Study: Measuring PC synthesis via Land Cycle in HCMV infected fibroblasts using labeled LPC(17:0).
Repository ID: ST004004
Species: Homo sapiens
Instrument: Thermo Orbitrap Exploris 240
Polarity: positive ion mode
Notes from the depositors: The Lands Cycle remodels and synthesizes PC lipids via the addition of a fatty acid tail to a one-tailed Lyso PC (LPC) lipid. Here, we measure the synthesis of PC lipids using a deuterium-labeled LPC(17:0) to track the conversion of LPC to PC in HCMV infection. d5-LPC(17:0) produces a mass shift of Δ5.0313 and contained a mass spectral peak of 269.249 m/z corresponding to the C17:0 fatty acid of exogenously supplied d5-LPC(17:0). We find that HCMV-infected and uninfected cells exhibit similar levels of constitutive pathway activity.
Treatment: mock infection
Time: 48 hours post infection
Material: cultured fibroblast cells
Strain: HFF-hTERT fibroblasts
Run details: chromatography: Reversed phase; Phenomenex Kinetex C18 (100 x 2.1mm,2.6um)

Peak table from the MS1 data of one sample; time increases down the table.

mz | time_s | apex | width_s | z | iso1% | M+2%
791.5275 | 389 | 1.7e5 | 9 | 1 | 38 | -
933.5446 | 389 | 1.5e5 | 5 | - | - | -
806.5534 | 389 | 8.5e4 | 17 | 1 | 47 | -
842.5897 | 389 | 7.5e4 | 17 | 1 | 64 | -
822.5628 | 389 | 6.9e4 | 13 | - | - | -
724.4885 | 389 | 6.0e4 | 16 | 1 | 61 | -
844.6124 | 390 | 9.0e4 | 7 | 1 | 48 | -
736.5485 | 390 | 8.7e4 | 12 | 1 | 52 | -
662.4755 | 390 | 8.7e4 | 7 | - | - | -
781.4987 | 390 | 8.6e4 | 7 | - | - | -
721.5853 | 390 | 8.3e4 | 6 | - | - | -
562.5189 | 390 | 8.0e4 | 3 | - | - | -
706.5378 | 390 | 6.1e4 | 9 | - | - | -
358.3679 | 390 | 4.7e4 | 4 | - | - | -
859.5147 | 390 | 4.7e4 | 7 | - | - | -
788.6156 | 390 | 4.6e4 | 30 | - | - | -
700.4884 | 391 | 2.5e5 | 11 | 1 | 44 | -
890.5738 | 391 | 2.1e5 | 5 | 1 | 52 | -
895.5293 | 391 | 1.8e5 | 5 | 1 | 61 | -
613.5186 | 391 | 1.5e5 | 4 | 1 | 40 | -
640.5872 | 391 | 1.3e5 | 6 | 1 | 39 | -
873.5473 | 391 | 1.1e5 | 5 | - | - | -
240.2685 | 391 | 1.1e5 | 4 | - | - | -
830.4931 | 391 | 1.1e5 | 18 | 1 | 63 | -
768.4753 | 391 | 7.9e4 | 7 | - | - | -
651.5344 | 391 | 7.7e4 | 5 | - | - | -
708.5533 | 391 | 7.5e4 | 10 | - | - | -
288.9219 | 391 | 6.2e4 | 41 | - | - | -
684.4572 | 391 | 5.9e4 | 4 | - | - | -
662.4988 | 391 | 5.3e4 | 7 | - | - | -
924.2684 | 391 | 6.1e5 | 4 | - | - | -
925.2688 | 391 | 5.9e5 | 3 | 1 | 61 | 35
808.5105 | 391 | 2.6e5 | 34 | 1 | 57 | -
634.4804 | 391 | 2.4e5 | 8 | 1 | 36 | -
463.3781 | 391 | 1.9e5 | 6 | 1 | 27 | -
445.3676 | 391 | 1.3e5 | 4 | - | - | -
866.5895 | 391 | 5.1e4 | 14 | 1 | 77 | -
467.2211 | 391 | 4.8e4 | 34 | - | - | -
762.2161 | 391 | 4.7e4 | 10 | - | - | -
514.3949 | 391 | 4.6e4 | 24 | - | - | -
1038.6922 | 392 | 1.9e5 | 3 | 1 | 64 | -
536.5037 | 392 | 1.2e5 | 5 | - | - | -
1060.6741 | 392 | 1.1e5 | 4 | - | - | -
1277.7703 | 392 | 1.0e5 | 3 | - | - | -
1255.7884 | 392 | 1.0e5 | 4 | - | - | -
531.4623 | 392 | 6.8e4 | 50 | - | - | -
806.4933 | 392 | 5.3e4 | 8 | - | - | -
460.3058 | 392 | 5.2e4 | 19 | - | - | -
698.5114 | 392 | 4.8e4 | 10 | - | - | -
521.3666 | 392 | 4.7e4 | 25 | - | - | -
699.5407 | 393 | 1.6e5 | 7 | 1 | 33 | -
760.5114 | 393 | 1.4e5 | 19 | - | - | -
871.5450 | 393 | 5.8e4 | 6 | - | - | -
662.5114 | 393 | 5.2e4 | 10 | - | - | -
859.5293 | 394 | 6.3e5 | 5 | 1 | 54 | -
878.5738 | 394 | 5.5e5 | 5 | 1 | 51 | -
854.5740 | 394 | 5.3e5 | 5 | 1 | 39 | 14
601.5187 | 394 | 4.8e5 | 4 | 1 | 37 | -
883.5296 | 394 | 4.7e5 | 5 | 1 | 68 | -
837.5475 | 394 | 3.3e5 | 5 | 1 | 52 | -
823.5450 | 394 | 2.8e5 | 7 | 1 | 45 | -
861.5489 | 394 | 2.4e5 | 5 | 1 | 49 | -
818.5897 | 394 | 2.3e5 | 6 | 1 | 49 | -
881.5112 | 394 | 1.9e5 | 6 | 1 | 48 | -
905.5111 | 394 | 1.5e5 | 7 | 1 | 70 | -
801.5634 | 394 | 1.1e5 | 4 | 1 | 53 | -
485.2726 | 394 | 1.0e5 | 30 | - | - | -
365.3050 | 394 | 8.9e4 | 7 | - | - | -
738.6237 | 394 | 8.7e4 | 3 | - | - | -
586.4524 | 394 | 8.2e4 | 32 | - | - | -
764.5789 | 394 | 6.4e4 | 7 | - | - | -
741.5511 | 395 | 3.9e5 | 7 | 1 | 46 | -
802.5949 | 395 | 3.2e5 | 21 | - | - | -
548.5037 | 395 | 2.3e5 | 4 | 1 | 46 | -
469.3651 | 395 | 2.1e5 | 5 | 1 | 48 | -
730.5272 | 395 | 1.2e5 | 6 | - | - | -
779.5272 | 395 | 1.1e5 | 7 | - | - | -
847.5451 | 395 | 5.8e4 | 6 | - | - | -
401.2792 | 396 | 6.5e4 | 7 | - | - | -
809.5381 | 396 | 5.4e4 | 9 | - | - | -
225.1961 | 396 | 4.8e4 | 17 | - | - | -
562.5191 | 396 | 1.8e5 | 4 | - | - | -
736.4902 | 396 | 1.5e5 | 6 | 1 | 46 | -
794.4906 | 396 | 1.3e5 | 10 | 1 | 57 | -
1231.7641 | 396 | 9.1e4 | 3 | - | - | -
469.3288 | 396 | 7.0e4 | 10 | - | - | -
786.5041 | 396 | 5.3e4 | 3 | - | - | -
916.5894 | 396 | 5.0e4 | 5 | - | - | -
503.3561 | 396 | 4.5e4 | 30 | - | - | -
738.5485 | 397 | 2.3e5 | 5 | 1 | 71 | -
716.5667 | 397 | 1.8e5 | 3 | 1 | 36 | -
447.3468 | 397 | 1.8e5 | 23 | 1 | 35 | -
698.5562 | 397 | 1.6e5 | 4 | - | - | -
1209.7820 | 397 | 1.5e5 | 4 | 1 | 81 | -
764.5209 | 397 | 1.0e5 | 8 | 1 | 59 | -
732.5537 | 397 | 9.0e4 | 10 | 1 | 49 | -
811.5450 | 397 | 5.6e4 | 4 | - | - | -
726.5040 | 398 | 5.7e5 | 14 | 1 | 45 | -
512.5036 | 398 | 1.9e5 | 12 | 1 | 36 | -
780.5435 | 398 | 1.2e5 | 9 | - | - | -
